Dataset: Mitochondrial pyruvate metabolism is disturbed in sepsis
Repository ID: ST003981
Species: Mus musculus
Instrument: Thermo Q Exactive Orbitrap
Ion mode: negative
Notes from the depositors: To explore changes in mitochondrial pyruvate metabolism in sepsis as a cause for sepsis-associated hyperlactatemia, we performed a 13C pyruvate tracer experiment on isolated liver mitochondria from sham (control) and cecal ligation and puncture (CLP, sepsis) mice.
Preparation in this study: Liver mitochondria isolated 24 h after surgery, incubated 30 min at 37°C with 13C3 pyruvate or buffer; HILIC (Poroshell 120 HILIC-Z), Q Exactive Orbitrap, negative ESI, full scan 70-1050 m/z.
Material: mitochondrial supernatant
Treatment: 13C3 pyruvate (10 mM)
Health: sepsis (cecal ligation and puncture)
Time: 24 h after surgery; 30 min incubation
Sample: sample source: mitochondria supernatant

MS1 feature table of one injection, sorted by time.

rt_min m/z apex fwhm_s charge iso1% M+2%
30.62 130.944 1.2e7 3 - - -
30.62 468.380 1.3e6 28 - - -
30.62 256.377 5.0e5 12 - - -
30.63 424.342 1.9e6 18 1 29 -
30.64 408.358 7.7e5 25 1 25 -
30.66 172.098 3.1e6 17 - - -
30.66 228.204 1.3e6 12 - - -
30.66 452.337 3.9e5 18 - - -
30.66 370.277 3.5e5 14 - - -
30.67 241.217 1.5e6 13 1 17 -
30.68 338.268 7.6e5 14 - - -
30.68 454.372 3.3e5 28 - - -
30.68 369.274 1.5e6 15 - - -
30.68 499.338 6.2e5 14 - - -
30.69 417.332 3.1e6 25 1 22 -
30.71 530.369 7.3e5 13 - - -
30.72 353.268 8.4e5 14 - - -
30.72 423.358 7.1e5 17 1 33 -
30.72 465.406 4.2e5 18 - - -
30.73 483.380 2.9e6 17 1 27 -
30.74 355.294 7.1e6 28 1 21 -
30.74 254.248 2.5e6 14 - - -
30.74 489.277 3.3e5 11 - - -
30.75 299.269 1.4e6 27 - - -
30.75 403.316 9.2e5 44 - - -
30.75 324.253 5.7e5 14 - - -
30.75 212.080 4.1e5 6 - - -
30.76 318.242 3.9e6 13 1 23 -
30.76 285.253 3.7e5 118 - - -
30.77 130.944 1.0e7 3 - - -
30.77 239.059 3.7e5 14 - - -
30.79 554.454 3.5e5 11 - - -
30.80 382.294 3.4e6 14 1 27 -
30.80 322.273 5.4e5 12 - - -
30.80 255.251 4.4e5 14 - - -
30.80 445.346 3.3e5 12 - - -
30.81 473.282 5.6e6 10 1 31 5
30.81 286.237 5.4e5 14 - - -
30.83 359.289 1.3e6 24 - - -
30.83 409.342 9.0e5 32 1 28 -
